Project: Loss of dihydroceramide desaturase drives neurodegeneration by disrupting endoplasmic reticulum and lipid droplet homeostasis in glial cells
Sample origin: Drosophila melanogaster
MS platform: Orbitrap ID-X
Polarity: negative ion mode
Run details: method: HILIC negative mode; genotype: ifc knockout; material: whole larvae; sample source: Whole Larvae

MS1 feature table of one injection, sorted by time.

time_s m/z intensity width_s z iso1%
403 274.026 1.2e5 5 - -
403 230.991 5.3e4 6 - -
403 112.052 4.8e4 4 - -
403 635.042 3.0e4 4 1 14
403 233.078 1.4e4 9 - -
403 642.163 1.4e4 2 - -
403 131.083 1.3e4 6 - -
404 72.993 1.9e4 11 - -
405 71.014 9.0e4 8 - -
405 303.035 3.2e4 9 - -
405 107.025 1.6e4 6 - -
405 96.009 1.5e4 6 - -
405 487.101 1.2e4 5 - -
405 128.035 1.6e5 11 - -
405 221.067 6.7e4 7 - -
405 879.182 4.7e4 3 1 39
405 162.049 2.9e4 4 - -
405 642.166 2.7e4 4 - -
405 89.024 1.6e5 14 - -
405 91.022 1.3e5 15 - -
405 179.056 1.1e5 4 - -
405 275.125 8.0e4 5 - -
405 74.025 7.6e4 18 - -
405 689.157 7.1e4 4 1 24
405 173.016 5.1e4 5 - -
405 556.165 4.7e4 8 - -
405 180.067 4.6e4 2 - -
405 608.081 3.5e4 6 - -
405 166.975 3.4e4 4 - -
405 601.140 2.4e4 2 - -
405 86.801 1.7e4 3 - -
405 158.036 1.4e4 4 - -
405 461.067 1.3e4 4 - -
406 302.534 2.0e5 6 - -
406 130.087 1.2e5 19 - -
406 202.056 8.2e4 2 - -
406 815.710 5.5e4 4 2 55
406 341.093 4.9e4 2 - -
406 135.045 4.7e4 4 - -
406 90.010 4.1e4 17 - -
406 157.123 2.5e4 3 - -
406 284.268 2.3e4 8 - -
406 146.046 1.7e4 4 - -
406 134.061 1.4e4 5 - -
406 644.652 5.4e4 4 2 55
406 952.264 3.4e4 2 - -
406 986.769 2.9e4 4 - -
406 948.192 2.1e4 4 - -
406 124.040 1.8e4 6 - -
406 137.940 1.6e4 4 - -
407 82.030 2.3e4 25 - -
407 341.096 1.8e5 4 - -
407 732.215 6.6e4 3 - -
407 341.127 4.1e4 4 - -
407 253.218 2.0e4 6 - -
407 201.658 1.9e4 3 - -
407 898.281 1.8e4 3 - -
407 109.041 1.5e4 4 - -
407 138.031 1.2e4 4 - -
408 83.025 6.7e4 19 - -
408 202.091 5.8e4 5 - -
408 96.977 2.4e4 7 - -
408 202.067 1.6e5 6 - -
408 173.489 1.5e5 5 - -
408 133.019 3.9e4 7 - -
408 134.047 3.1e4 20 - -
408 903.274 1.6e5 6 2 87
408 201.991 7.9e4 9 - -
408 457.120 2.7e4 3 - -
408 369.122 2.7e4 8 - -
408 705.209 2.6e4 9 - -
409 178.051 1.7e5 32 - -
409 202.061 1.1e5 6 - -
409 885.286 1.1e5 6 2 82
409 75.916 8.3e4 9 - -
409 202.100 7.4e4 4 - -
409 75.914 7.2e4 8 - -
409 85.277 5.8e4 10 - -
409 117.019 4.7e4 4 - -
409 76.026 4.0e4 7 - -
409 76.027 2.5e4 9 - -
409 110.940 2.0e4 4 - -
409 430.157 1.7e4 4 - -
409 743.248 1.5e5 7 1 35
409 202.089 1.2e5 10 - -
409 85.278 6.1e4 11 - -
409 87.009 2.6e4 17 - -
410 387.114 1.3e5 8 - -
410 202.058 1.2e5 6 - -
410 202.065 1.1e5 8 - -
410 477.136 3.4e4 7 - -
410 76.026 2.1e4 8 - -
410 368.119 2.0e5 9 - -
410 726.232 1.0e5 6 1 20
410 719.203 3.3e4 6 - -
410 729.233 2.4e4 5 - -
410 407.131 1.7e4 4 - -
410 85.529 1.4e4 4 - -
411 377.085 1.4e5 8 1 17
411 173.488 1.3e5 11 - -
411 925.797 4.7e4 3 2 58
411 754.238 5.9e4 5 - -
411 145.062 2.3e4 6 - -
411 119.034 2.1e4 5 - -
411 925.299 1.4e5 5 1 20
411 344.116 9.5e4 9 - -
411 205.035 6.2e4 7 - -
411 118.051 4.3e4 12 - -
412 341.098 2.0e5 6 - -
412 114.056 1.7e5 6 - -
412 75.915 1.5e5 7 - -
412 484.133 6.5e4 7 - -
412 76.970 6.3e4 28 - -
412 179.056 1.1e5 2 - -
412 201.071 7.4e4 8 - -
412 112.986 4.0e4 7 - -
412 229.012 2.6e4 9 - -
412 965.266 2.0e4 6 - -
413 135.945 2.7e4 6 - -
413 753.738 9.0e4 3 1 29
413 580.106 3.2e4 6 - -
413 899.242 2.7e4 4 - -
413 142.051 1.4e4 5 - -
414 924.796 1.7e5 6 1 32
414 202.086 1.5e5 3 - -
414 675.177 1.2e5 6 - -
414 202.089 6.9e4 2 - -
414 202.091 4.6e4 3 - -
414 95.980 3.2e4 11 - -
414 683.191 1.8e4 4 - -
414 119.033 1.4e4 4 - -
414 179.056 1.1e5 7 - -
414 341.060 2.0e4 3 - -
414 94.982 1.4e4 4 - -
414 104.035 1.4e4 13 - -
414 130.931 1.4e4 24 - -
414 75.009 1.3e4 6 - -
414 341.122 1.3e5 3 - -
414 341.128 5.7e4 11 - -
414 98.025 4.7e4 32 - -
415 91.030 5.4e4 8 - -
415 117.019 4.2e4 13 - -
415 143.108 2.8e4 27 - -
415 150.056 1.5e4 3 - -
415 91.022 1.4e5 4 - -
415 141.021 5.8e4 4 - -
415 745.228 3.5e4 4 - -
415 202.101 3.2e4 3 - -
415 622.221 2.6e4 7 - -
416 281.031 5.7e4 7 - -
416 623.148 3.5e4 7 - -
416 782.209 2.8e4 2 1 66
416 124.040 1.8e4 23 - -
417 726.234 1.7e4 2 - -
417 116.935 1.5e4 4 - -
417 202.072 1.1e5 4 - -
417 202.063 2.6e4 2 - -
417 976.353 1.7e4 6 - -
418 112.052 7.0e4 14 - -
418 202.058 5.0e4 3 - -
418 114.056 1.7e5 6 - -
418 280.104 1.5e5 7 1 11
418 237.989 3.2e4 10 - -
418 93.001 2.8e4 20 - -
418 580.106 1.8e4 3 - -
418 71.014 1.7e4 7 - -
418 976.685 1.4e4 3 - -
418 128.035 1.9e5 15 - -
418 322.045 3.5e4 7 - -
418 225.186 2.8e4 51 - -
418 125.900 2.3e4 18 - -
418 133.017 2.0e4 6 - -
419 363.090 4.4e4 15 1 18
419 121.041 3.8e4 17 - -
419 976.463 1.7e4 6 - -
419 178.072 1.3e4 4 - -
420 99.020 8.1e4 20 - -
420 91.030 5.0e4 3 - -
420 119.025 4.6e4 16 1 10
421 83.025 5.1e4 3 - -
421 341.098 3.8e4 4 - -
421 157.052 2.5e4 11 1 14
421 145.062 1.4e4 3 - -
422 134.047 5.0e4 4 - -
423 768.139 5.1e4 6 1 32
423 94.013 1.8e4 45 - -
423 128.035 1.7e5 5 - -
423 114.056 1.4e5 4 - -
423 91.022 1.3e5 6 - -
423 89.024 1.1e5 7 - -
423 99.020 7.8e4 3 - -
423 346.055 5.0e4 9 1 14
423 133.017 1.7e4 6 - -
424 78.959 1.9e5 8 - -
424 421.075 5.0e4 9 1 15
424 189.052 1.8e4 8 - -
424 290.968 1.5e4 7 - -
424 601.139 1.3e5 8 1 19
424 91.030 5.7e4 11 - -
424 123.902 3.5e4 2 - -
